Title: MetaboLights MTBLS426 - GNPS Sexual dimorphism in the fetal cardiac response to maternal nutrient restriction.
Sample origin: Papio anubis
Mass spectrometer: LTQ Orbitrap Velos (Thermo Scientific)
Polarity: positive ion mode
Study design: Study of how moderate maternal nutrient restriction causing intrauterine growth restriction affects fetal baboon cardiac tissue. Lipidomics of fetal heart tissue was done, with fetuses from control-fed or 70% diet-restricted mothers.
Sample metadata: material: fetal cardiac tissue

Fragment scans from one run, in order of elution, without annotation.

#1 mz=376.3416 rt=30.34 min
> 194.1887/28
> 206.1680/55
> 241.2985/29
> 266.1735/28
> 291.1809/38
> 316.1742/41
> 318.3326/100
> 332.0269/34
> 333.2932/34
> 334.2661/59
> 340.1740/37
> 341.3048/69
> 345.2644/68
> 360.2553/47

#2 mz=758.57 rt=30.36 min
> 184.0355/100
> 518.4277/2
> 573.7533/4
> 617.6492/13
> 699.5844/3
> 700.7032/2
> 740.6489/14

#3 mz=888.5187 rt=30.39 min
> 341.3895/32
> 425.4545/14
> 545.5279/55
> 588.5840/14
> 643.6598/15
> 656.5541/21
> 668.5764/31
> 669.6900/15
> 670.5925/17
> 747.5850/54
> 752.6133/16
> 770.6842/15
> 852.5559/17
> 870.6331/100

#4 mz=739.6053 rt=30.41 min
> 184.0310/58
> 399.4096/59
> 598.5845/52
> 615.6646/24
> 616.7314/20
> 638.6132/26
> 642.5646/27
> 665.5457/25
> 679.8039/29
> 680.5695/38
> 681.6449/45
> 697.6774/29
> 721.5812/100
> 722.6146/38

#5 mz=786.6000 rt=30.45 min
> 183.9981/100
> 185.0474/2
> 364.2717/2
> 518.4565/2
> 601.6122/43
> 627.6896/4
> 645.5313/12
> 662.6539/3
> 727.5937/3
> 742.6356/3
> 752.6436/3
> 754.5691/2
> 768.6779/29
> 769.6207/4

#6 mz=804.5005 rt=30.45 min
> 124.0761/3
> 124.9996/3
> 146.9818/7
> 173.0807/3
> 184.0732/100
> 185.0771/4
> 257.1902/10
> 282.2798/6
> 299.1999/3
> 313.2734/27
> 367.2854/4
> 611.4698/4
> 621.4863/13
> 629.4809/5

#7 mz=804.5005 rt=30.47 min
> 184.0235/22
> 282.2557/26
> 313.2888/41
> 411.3496/31
> 611.4913/16
> 619.5778/33
> 621.7179/15
> 645.6219/15
> 663.5797/26
> 745.5980/64
> 752.6580/18
> 768.6708/14
> 770.7258/18
> 786.6102/100

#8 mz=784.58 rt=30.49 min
> 184.0234/100
> 184.9031/5
> 407.3273/7
> 599.6829/19
> 601.7691/4
> 613.7305/5
> 643.7263/9
> 724.9142/6
> 725.8176/16
> 726.7906/5
> 752.7102/4
> 753.5936/4
> 766.7417/33
> 767.7076/5

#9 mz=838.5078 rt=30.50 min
> 125.0000/2
> 146.9823/3
> 184.0732/100
> 339.1971/2
> 341.3047/7
> 654.6096/3
> 655.4904/83
> 679.4908/7
> 697.5023/23
> 707.3946/8
> 715.5095/4
> 777.4654/2
> 779.4823/15
> 795.4792/7

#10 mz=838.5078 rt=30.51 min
> 184.0301/7
> 653.6158/38
> 655.6963/7
> 679.7296/8
> 697.6122/55
> 715.6619/9
> 777.4952/5
> 779.0059/11
> 779.6324/100
> 780.6496/5
> 794.4388/4
> 795.6295/29
> 802.5816/18
> 820.6273/85

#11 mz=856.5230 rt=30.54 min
> 184.0326/11
> 310.3256/9
> 341.3228/19
> 679.6446/7
> 681.6928/7
> 697.5987/27
> 715.6473/37
> 748.6311/7
> 797.6917/13
> 804.6236/7
> 813.5719/7
> 820.6494/29
> 822.6291/12
> 838.6655/100

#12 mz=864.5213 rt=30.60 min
> 341.3163/100
> 439.4005/89
> 453.4036/16
> 479.4414/78
> 485.4811/28
> 491.4373/32
> 533.5060/19
> 563.5222/27
> 577.4822/20
> 602.4708/27
> 657.5528/20
> 704.5043/17
> 723.5731/70
> 846.6060/64

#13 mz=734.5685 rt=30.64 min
> 183.9543/100
> 382.2473/3
> 476.3129/6
> 494.2751/38
> 562.5140/7
> 593.6049/3
> 611.5192/3
> 633.8304/5
> 634.5920/6
> 636.6225/5
> 690.6514/4
> 706.5956/6
> 716.5967/32
> 717.6458/6

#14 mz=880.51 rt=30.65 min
> 173.0810/42
> 184.0733/100
> 201.0754/6
> 219.0860/6
> 294.3162/6
> 341.3053/15
> 392.2938/13
> 439.3419/25
> 697.4991/18
> 733.4066/10
> 739.5120/6
> 792.4639/6
> 793.4774/6
> 821.4928/22

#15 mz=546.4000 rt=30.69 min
> 278.1466/2
> 371.3628/7
> 385.3842/4
> 399.3126/76
> 413.4229/4
> 427.3642/100
> 486.3495/5
> 487.3317/7
> 506.1215/4
> 516.3467/5
> 517.5732/4
> 527.4437/5
> 528.6094/14
> 529.4894/31

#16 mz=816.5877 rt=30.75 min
> 184.0056/11
> 392.4530/3
> 448.4229/3
> 548.4373/2
> 657.6033/2
> 675.6988/13
> 676.6168/9
> 716.6097/18
> 780.6693/8
> 798.7287/100
> 799.7231/8

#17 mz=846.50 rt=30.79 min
> 184.0304/24
> 390.3968/29
> 439.5316/13
> 620.6113/22
> 661.7477/27
> 686.5668/10
> 687.7545/10
> 705.6061/35
> 786.9669/11
> 787.7607/17
> 810.7524/16
> 812.7700/19
> 814.7281/11
> 828.7136/100

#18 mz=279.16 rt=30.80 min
> 96.0615/34
> 113.9538/27
> 135.8312/25
> 149.0235/100
> 175.9310/27

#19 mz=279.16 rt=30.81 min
> 137.1164/7
> 141.0168/10
> 149.0027/24
> 167.0688/18
> 180.0938/5
> 189.9242/3
> 195.1857/4
> 203.9747/5
> 205.1480/100
> 222.2000/4
> 243.3077/10
> 251.2835/4
> 261.2872/23
> 262.1512/3

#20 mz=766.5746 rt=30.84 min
> 184.0137/100
> 372.4334/36
> 526.3694/15
> 625.6310/37
> 666.5422/12
> 668.6555/9
> 706.4392/5
> 707.6958/33
> 708.6948/12
> 734.6209/22
> 735.8378/11
> 748.5831/24
> 749.6304/15
> 766.5732/22

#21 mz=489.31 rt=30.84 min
> 377.1877/11
> 433.2503/81
> 489.3127/100

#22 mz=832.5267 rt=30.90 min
> 184.0531/18
> 341.3542/31
> 439.4453/15
> 562.4665/15
> 573.5601/13
> 655.6039/20
> 673.6732/51
> 682.5538/13
> 691.6542/39
> 780.6306/13
> 796.6678/31
> 797.8189/13
> 798.6968/73
> 814.6964/100

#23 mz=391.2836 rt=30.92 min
> 113.0483/34
> 141.1269/2
> 148.9564/100
> 167.0184/22
> 195.1962/4
> 233.0703/4
> 251.2718/3
> 261.0929/20
> 279.1717/87
> 307.3251/2
> 335.3152/3
> 347.3316/6
> 374.3916/2

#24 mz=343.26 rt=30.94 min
> 161.1135/9
> 175.2120/13
> 177.2257/8
> 189.1805/6
> 215.2141/14
> 227.2339/14
> 241.2192/8
> 261.3125/8
> 269.2568/27
> 273.3016/7
> 283.2106/21
> 284.2822/16
> 311.3519/100
> 325.3603/15

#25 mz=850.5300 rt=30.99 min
> 392.4571/11
> 394.3901/8
> 665.6615/40
> 678.7375/10
> 708.7527/8
> 709.6994/28
> 732.6159/20
> 752.7176/11
> 791.6313/25
> 800.7155/15
> 807.6660/10
> 814.8083/15
> 818.6617/8
> 832.7062/100

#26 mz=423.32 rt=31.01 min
> 213.2110/16
> 283.2882/13
> 301.2206/18
> 311.3609/13
> 334.7961/17
> 339.3698/35
> 340.3628/12
> 363.3903/37
> 365.3743/19
> 367.3073/25
> 379.3706/21
> 380.2966/14
> 381.2946/25
> 405.4721/100

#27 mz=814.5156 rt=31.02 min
> 124.9998/3
> 184.0732/100
> 289.1803/2
> 297.1844/3
> 315.1956/5
> 333.2063/3
> 341.3049/14
> 389.2322/2
> 395.3154/4
> 407.2425/4
> 439.3417/3
> 655.4933/5
> 673.5038/17

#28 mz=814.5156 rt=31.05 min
> 183.9973/12
> 341.3561/7
> 464.3797/2
> 482.3616/2
> 580.4191/2
> 629.6956/5
> 655.6017/15
> 673.6091/100
> 753.7323/4
> 754.5906/4
> 755.5856/3
> 778.5929/17
> 780.6535/3
> 796.5779/82

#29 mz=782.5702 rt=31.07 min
> 184.0109/100
> 391.4359/2
> 392.4542/3
> 516.0855/2
> 574.5525/2
> 597.5832/2
> 599.6613/12
> 641.6385/12
> 722.7021/5
> 723.6448/73
> 724.6835/6
> 764.6600/19
> 765.6265/3

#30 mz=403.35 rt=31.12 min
> 95.0853/2
> 109.1008/2
> 159.1165/1
> 160.1203/1
> 175.1119/2
> 176.1145/3
> 197.0360/5
> 291.0778/22
> 347.1405/37
> 366.3239/5
> 367.3261/7
> 384.3343/9
> 385.3375/13
> 403.3475/100

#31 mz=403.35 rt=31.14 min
> 164.0841/3
> 197.0910/3
> 199.1646/3
> 254.2052/4
> 284.2960/3
> 291.1486/4
> 329.3224/11
> 342.8417/4
> 347.2531/100
> 348.2607/11
> 357.3657/4
> 366.3755/11
> 385.3975/41
> 386.3647/7

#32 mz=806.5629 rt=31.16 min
> 184.0097/64
> 621.7377/15
> 623.6976/10
> 650.7416/7
> 665.6924/14
> 676.7142/11
> 688.6503/9
> 747.7093/45
> 770.7007/9
> 771.7542/6
> 772.7577/23
> 774.7423/10
> 788.7050/100
> 789.8480/7

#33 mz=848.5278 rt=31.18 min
> 107.0490/4
> 121.0647/13
> 129.0545/17
> 149.0596/9
> 155.0102/4
> 163.0754/7
> 173.0811/9
> 184.0732/100
> 185.0773/5
> 279.1220/4
> 294.3155/21
> 297.1329/9
> 341.3041/10
> 392.2919/24

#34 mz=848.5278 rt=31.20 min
> 267.1377/7
> 341.3040/11
> 390.2922/8
> 392.3687/86
> 457.3693/18
> 658.5688/29
> 663.7140/7
> 676.6634/9
> 688.5583/21
> 707.5808/34
> 789.7225/9
> 812.6775/12
> 816.6842/10
> 830.6655/100

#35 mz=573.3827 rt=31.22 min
> 285.0515/25
> 335.0450/24
> 368.4445/20
> 450.3694/21
> 467.9070/20
> 473.9672/52
> 480.8983/18
> 501.5063/26
> 513.3553/61
> 515.4991/22
> 529.3816/33
> 537.5686/19
> 555.4933/100
> 564.9427/26

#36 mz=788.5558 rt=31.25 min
> 183.9937/96
> 364.3185/11
> 407.3655/5
> 434.2718/4
> 548.3588/4
> 603.6221/24
> 647.6997/14
> 650.5269/6
> 688.5941/4
> 711.6674/7
> 729.5363/6
> 754.6873/8
> 756.5450/6
> 770.6423/100

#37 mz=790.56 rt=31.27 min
> 184.0018/39
> 550.5547/3
> 605.6521/91
> 631.7301/4
> 649.6400/15
> 650.5947/68
> 690.5820/73
> 738.5948/3
> 747.6467/4
> 754.6669/8
> 756.6700/5
> 758.5845/3
> 772.6370/100
> 773.6470/3

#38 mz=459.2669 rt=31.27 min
> 197.0361/13
> 291.0778/47
> 347.1405/100
> 403.2028/75

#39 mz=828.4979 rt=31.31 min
> 183.9942/19
> 557.4987/19
> 611.7074/9
> 643.6105/24
> 669.6480/21
> 680.6287/23
> 687.6628/59
> 710.6244/9
> 769.0677/9
> 769.6804/41
> 792.6702/18
> 796.7719/31
> 810.7009/100
> 811.5926/11

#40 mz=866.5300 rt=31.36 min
> 95.0853/7
> 184.0732/100
> 202.1091/5
> 216.1214/9
> 302.1375/5
> 341.3050/15
> 342.3091/9
> 481.3837/9
> 492.3721/7
> 493.3823/10
> 553.4055/8
> 681.5137/5
> 683.5263/7
> 799.6122/5

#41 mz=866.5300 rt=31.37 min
> 341.3134/22
> 342.2961/19
> 479.4910/18
> 480.4302/24
> 481.4938/31
> 506.4764/18
> 517.5908/21
> 553.5008/20
> 604.6129/19
> 725.5363/66
> 806.8440/21
> 807.7374/19
> 816.9479/18
> 848.6938/100

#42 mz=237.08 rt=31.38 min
> 116.9679/76
> 134.9785/9
> 152.9888/3
> 195.0359/100
> 237.0836/5

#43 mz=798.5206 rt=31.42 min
> 184.0044/11
> 390.4052/4
> 392.3378/8
> 407.3930/14
> 435.4144/3
> 575.5242/3
> 613.5959/7
> 657.6432/28
> 738.6578/3
> 739.6525/4
> 754.6705/7
> 755.6646/3
> 762.5706/8
> 780.6126/100

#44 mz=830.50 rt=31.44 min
> 183.9827/31
> 308.3439/12
> 392.3732/14
> 437.3765/21
> 439.3403/14
> 590.4695/13
> 653.6072/11
> 671.7100/18
> 689.6379/27
> 778.7187/11
> 794.6214/20
> 796.7504/20
> 798.7622/12
> 812.5931/100

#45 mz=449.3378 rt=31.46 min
> 342.0858/15
> 349.3409/9
> 353.2141/8
> 389.2171/17
> 393.2915/9
> 403.7343/12
> 406.3662/11
> 407.3037/10
> 409.1912/13
> 414.3318/17
> 419.2035/20
> 419.9239/19
> 431.5011/100
> 432.4738/10

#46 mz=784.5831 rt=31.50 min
> 184.0344/100
> 185.1324/5
> 378.3756/4
> 407.3488/9
> 518.2236/3
> 599.6740/12
> 643.6622/8
> 686.7444/3
> 724.7228/5
> 725.7266/18
> 726.7039/3
> 748.7358/4
> 766.6315/29
> 767.5559/4

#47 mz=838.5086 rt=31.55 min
> 184.0731/100
> 341.3049/18
> 609.4131/12
> 655.4904/92
> 655.6162/5
> 661.4823/5
> 679.4905/14
> 697.4999/46
> 707.3871/24
> 715.5062/6
> 750.4322/10
> 777.4695/7
> 779.4848/17
> 795.4775/15

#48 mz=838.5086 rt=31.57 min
> 341.3159/10
> 653.6104/27
> 655.6966/9
> 679.6280/13
> 697.6184/65
> 715.5890/13
> 750.5716/10
> 777.6039/11
> 778.7515/9
> 779.6072/100
> 780.5851/9
> 795.5941/62
> 802.6708/18
> 820.6296/82

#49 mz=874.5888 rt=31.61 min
> 184.1089/10
> 689.6984/10
> 733.7761/9
> 756.6979/5
> 786.6506/100
> 787.7235/10
> 814.2860/3
> 815.8412/5
> 822.8808/7
> 838.7285/7
> 840.7462/10
> 842.8369/4
> 856.6782/76
> 857.7260/4

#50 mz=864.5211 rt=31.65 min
> 341.3849/77
> 439.5148/60
> 479.4544/100
> 485.4144/22
> 491.4884/45
> 505.5399/20
> 533.5048/24
> 563.5056/31
> 577.5145/28
> 602.4844/37
> 646.4925/23
> 723.6899/82
> 805.6491/38
> 846.6555/85

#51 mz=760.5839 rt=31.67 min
> 184.0016/100
> 184.9318/3
> 494.3415/6
> 496.4048/2
> 575.6005/7
> 619.5873/3
> 742.5681/17
> 743.6708/4
> 760.5737/11

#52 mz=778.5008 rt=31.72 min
> 340.1598/15
> 341.2780/11
> 438.2822/16
> 494.2966/12
> 512.2722/41
> 637.5884/42
> 654.6456/12
> 655.6903/10
> 678.5453/22
> 680.6240/12
> 719.4991/11
> 750.6979/14
> 760.6176/100
> 761.5805/14

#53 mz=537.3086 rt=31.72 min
> 149.0440/1
> 263.8996/1
> 281.0510/1
> 282.0522/1
> 300.0603/1
> 304.9040/2
> 322.9142/4
> 360.8401/3
> 394.8399/1
> 399.3101/2
> 419.8519/12
> 424.7663/1
> 478.8655/2
> 537.3101/100

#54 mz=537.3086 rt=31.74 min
> 239.2299/8
> 267.1575/12
> 281.0736/25
> 282.0534/9
> 399.4099/11
> 407.2032/13
> 419.9752/23
> 421.2135/8
> 477.5341/67
> 479.0788/34
> 504.2048/27
> 519.6063/100
> 520.3679/39
> 521.5641/23

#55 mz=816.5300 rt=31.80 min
> 184.0432/11
> 392.3907/4
> 530.3174/3
> 639.6494/5
> 657.7124/5
> 674.7245/3
> 675.6927/23
> 676.6155/16
> 716.6063/27
> 737.6312/3
> 755.7388/3
> 757.7104/5
> 780.6836/18
> 798.6787/100

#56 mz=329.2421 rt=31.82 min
> 183.0332/14
> 197.1194/28
> 206.0198/21
> 209.0972/13
> 251.0862/100
> 253.1212/100
> 255.3044/31
> 269.2280/48
> 283.3465/28
> 286.9375/23
> 296.2688/13
> 301.2883/15
> 311.3694/98
> 312.3116/38

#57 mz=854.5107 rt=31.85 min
> 120.9659/11
> 164.0083/19
> 184.0731/100
> 345.2032/11
> 443.2527/13
> 558.3152/9
> 625.4064/62
> 643.4188/11
> 695.4858/22
> 713.4945/31
> 723.3836/71
> 748.4146/13
> 766.4263/24
> 811.4728/11

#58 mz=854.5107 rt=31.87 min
> 613.4303/12
> 669.7075/7
> 695.5969/8
> 713.6069/31
> 731.7077/13
> 736.4984/6
> 748.5015/13
> 766.5249/28
> 793.5349/20
> 794.6770/7
> 795.5939/23
> 811.5660/100
> 818.6349/12
> 836.6039/49

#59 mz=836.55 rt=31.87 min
> 120.9664/5
> 124.9996/3
> 146.9818/13
> 164.0080/4
> 184.0732/52
> 341.3047/5
> 373.2007/3
> 443.2539/5
> 565.3830/7
> 653.4741/100
> 677.4731/11
> 695.4850/74
> 713.4961/10
> 777.4660/3

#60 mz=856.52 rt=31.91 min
> 184.0157/9
> 310.3604/8
> 341.3541/13
> 679.6235/9
> 697.7438/12
> 715.6542/20
> 768.7116/9
> 797.6684/15
> 804.7621/10
> 813.7733/33
> 820.6744/21
> 822.7672/18
> 824.7294/10
> 838.6669/100

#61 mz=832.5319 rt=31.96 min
> 341.3765/36
> 439.4388/13
> 573.5471/21
> 639.6434/31
> 655.7227/14
> 657.6229/15
> 673.6652/23
> 691.6823/23
> 737.6783/24
> 755.6193/15
> 780.6871/24
> 796.6545/14
> 798.6483/100
> 814.6582/41

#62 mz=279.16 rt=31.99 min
> 95.9902/13
> 119.1316/14
> 149.0234/100
> 186.0672/30
> 260.0417/14
> 261.0872/22

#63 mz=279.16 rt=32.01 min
> 71.0229/2
> 149.0382/43
> 166.9672/100
> 177.1303/5
> 181.0322/3
> 205.0742/67
> 243.2967/5
> 261.2801/25

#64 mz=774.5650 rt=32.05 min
> 183.9991/14
> 534.4072/27
> 589.6744/3
> 633.6360/10
> 674.6083/2
> 714.6373/2
> 731.7756/3
> 738.7191/2
> 756.6493/100

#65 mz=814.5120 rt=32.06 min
> 124.9998/3
> 184.0732/100
> 217.1225/3
> 289.1797/3
> 297.1848/4
> 315.1955/7
> 333.2061/3
> 341.3049/19
> 389.2321/3
> 395.3156/2
> 407.2429/3
> 655.4935/6
> 673.5040/17

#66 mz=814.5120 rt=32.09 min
> 184.0063/11
> 341.3084/5
> 629.6212/4
> 655.5872/17
> 673.5956/100
> 714.6392/3
> 753.5456/4
> 754.6697/3
> 755.6455/3
> 770.5808/2
> 778.5705/20
> 780.7651/3
> 795.9948/6
> 796.6415/61

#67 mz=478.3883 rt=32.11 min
> 245.1487/14
> 256.2756/11
> 337.4159/16
> 341.3961/44
> 418.4636/31
> 419.4496/55
> 421.3480/13
> 422.4290/11
> 443.4959/22
> 446.4268/16
> 447.4049/10
> 460.5126/100
> 461.4419/92
> 470.4084/11

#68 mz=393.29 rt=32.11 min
> 149.0233/100
> 150.0266/92
> 151.0280/35
> 155.0103/46
> 167.0340/16
> 182.9396/8
> 241.1273/7
> 277.0318/7
> 294.3162/16
> 295.3183/46
> 303.7300/7
> 324.3251/12
> 328.1439/9
> 385.7862/10

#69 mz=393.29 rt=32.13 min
> 113.1478/24
> 114.0833/24
> 149.0394/66
> 149.9487/76
> 150.9426/33
> 155.0707/16
> 168.0750/11
> 169.1377/13
> 239.1874/13
> 263.2213/18
> 279.2785/17
> 280.2025/48
> 281.2341/100
> 375.4097/36

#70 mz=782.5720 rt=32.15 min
> 184.0300/81
> 391.3614/4
> 526.3996/2
> 577.8445/2
> 599.6823/20
> 641.5591/33
> 658.6613/3
> 722.6851/7
> 723.7269/100
> 724.6389/5
> 739.8242/3
> 750.6614/2
> 764.6525/25

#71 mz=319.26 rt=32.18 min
> 135.0041/8
> 149.0915/8
> 177.1997/7
> 191.1085/11
> 203.1295/13
> 221.1677/15
> 235.1814/20
> 237.1835/7
> 245.2699/9
> 249.2285/15
> 259.2840/18
> 269.1995/34
> 287.2845/100
> 288.2977/7

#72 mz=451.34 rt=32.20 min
> 225.1172/18
> 278.9897/21
> 319.3514/26
> 339.1793/18
> 354.3137/26
> 363.4216/52
> 389.4775/22
> 391.3277/100
> 393.2782/19
> 405.4070/23
> 410.4001/20
> 434.4722/77
> 441.9308/21
> 443.6927/33

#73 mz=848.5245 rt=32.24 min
> 294.3146/12
> 341.3675/22
> 392.3727/100
> 439.4534/14
> 457.3162/12
> 564.4247/7
> 616.6477/15
> 630.6537/14
> 658.6601/10
> 676.6229/7
> 688.5588/21
> 707.5853/26
> 789.6519/25
> 830.6586/68

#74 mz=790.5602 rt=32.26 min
> 184.0427/56
> 508.4512/11
> 605.7197/100
> 634.5831/15
> 649.7719/17
> 650.6799/18
> 690.6651/42
> 731.7580/13
> 747.7615/7
> 754.7731/6
> 755.9626/14
> 756.7551/19
> 758.7511/6
> 772.6902/75

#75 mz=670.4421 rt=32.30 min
> 146.9868/2
> 163.1656/6
> 279.1810/100
> 392.3482/68
> 529.5664/23
> 627.5526/3
> 652.6091/35
> 653.6484/2

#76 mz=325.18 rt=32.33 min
> 137.1578/4
> 177.2032/3
> 185.1738/5
> 197.1016/4
> 205.2168/6
> 209.1707/10
> 237.2622/14
> 267.2160/6
> 283.1642/17
> 289.0954/17
> 293.3518/7
> 306.2401/5
> 307.3652/100
> 308.3837/11

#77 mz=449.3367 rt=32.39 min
> 191.1487/12
> 309.6740/10
> 375.3089/11
> 389.3609/100
> 390.3102/40
> 391.3129/12
> 406.4151/24
> 407.4422/36
> 408.2821/24
> 419.1871/27
> 420.3372/19
> 431.3459/79
> 432.3601/19
> 433.2982/13

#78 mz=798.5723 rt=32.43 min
> 184.0125/8
> 389.2798/4
> 392.3902/12
> 407.3069/16
> 466.3913/9
> 558.5201/4
> 613.5589/3
> 639.7053/4
> 657.6586/16
> 738.7038/3
> 739.6316/10
> 754.7023/3
> 762.6723/8
> 780.6986/100

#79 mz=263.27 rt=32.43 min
> 95.0849/3
> 132.1383/100
> 157.0338/2
> 245.2247/4

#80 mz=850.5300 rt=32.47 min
> 392.4409/33
> 393.4135/20
> 394.3528/16
> 625.6108/12
> 665.6663/100
> 678.6341/43
> 709.5989/35
> 732.7016/20
> 790.6849/13
> 791.6366/74
> 800.7245/21
> 807.6035/23
> 818.7856/20
> 832.7037/92

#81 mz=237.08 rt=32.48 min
> 116.9680/86
> 134.9786/9
> 152.9892/3
> 195.0360/100

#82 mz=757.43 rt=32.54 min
> 184.0041/61
> 573.6424/9
> 574.5895/16
> 615.3499/8
> 616.5844/17
> 633.7399/8
> 681.5258/9
> 697.5543/56
> 698.6573/100
> 700.7299/9
> 714.6450/8
> 738.7476/16
> 739.5906/52
> 740.7125/8

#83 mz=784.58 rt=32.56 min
> 184.0048/100
> 518.3958/5
> 599.6335/9
> 600.6541/4
> 601.6131/6
> 613.6476/9
> 643.5127/16
> 724.9439/7
> 725.6978/36
> 726.6640/10
> 748.7078/7
> 752.6497/4
> 766.6507/22
> 767.5900/6

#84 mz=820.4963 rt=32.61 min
> 124.9997/5
> 146.9817/12
> 173.0811/8
> 184.0732/100
> 266.2840/3
> 637.4803/46
> 679.4872/6

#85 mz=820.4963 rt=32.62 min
> 184.0707/9
> 364.2722/23
> 536.4097/6
> 635.7120/6
> 637.6022/16
> 654.4224/9
> 679.6618/7
> 697.6321/3
> 761.5633/100
> 762.7089/4
> 777.6642/7
> 784.7059/4
> 788.7677/4
> 802.6260/26

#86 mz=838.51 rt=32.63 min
> 184.0732/100
> 341.3047/13
> 419.2266/3
> 653.5620/4
> 654.6147/3
> 655.4879/38
> 679.4911/7
> 697.5030/31
> 707.3873/4
> 750.4216/4
> 777.4679/4
> 778.5947/3
> 779.4821/26
> 795.4749/12

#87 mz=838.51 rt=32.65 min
> 341.2744/12
> 653.7098/50
> 655.7023/9
> 679.6749/10
> 697.5732/83
> 715.6423/9
> 750.5997/12
> 777.5692/13
> 778.7234/12
> 779.6263/100
> 794.5223/7
> 795.5817/36
> 802.6741/34
> 820.6459/83

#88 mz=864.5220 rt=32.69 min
> 341.3073/60
> 439.4125/100
> 453.4238/17
> 479.4621/36
> 485.4032/46
> 491.5605/15
> 505.4172/12
> 529.4771/13
> 562.4575/13
> 580.4546/19
> 602.5401/17
> 626.4202/20
> 723.6126/34
> 846.5992/75

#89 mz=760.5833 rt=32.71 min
> 184.0194/100
> 185.0843/2
> 494.2554/8
> 496.4084/2
> 575.6695/2
> 619.5655/3
> 646.4930/3
> 660.5993/3
> 662.5509/2
> 742.6364/12
> 743.6887/4

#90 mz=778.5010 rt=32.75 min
> 322.3868/8
> 340.2957/8
> 341.3513/21
> 420.3069/9
> 438.4053/14
> 494.3447/23
> 512.4255/33
> 637.6685/36
> 654.6829/17
> 678.5589/15
> 680.6364/14
> 750.7696/9
> 760.6796/100
> 761.6541/15

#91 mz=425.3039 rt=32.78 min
> 267.2089/5
> 301.3419/4
> 313.2875/7
> 323.3510/3
> 341.3381/28
> 365.3233/2
> 366.4156/4
> 369.3292/100
> 370.2963/7
> 397.4730/3
> 407.4704/11
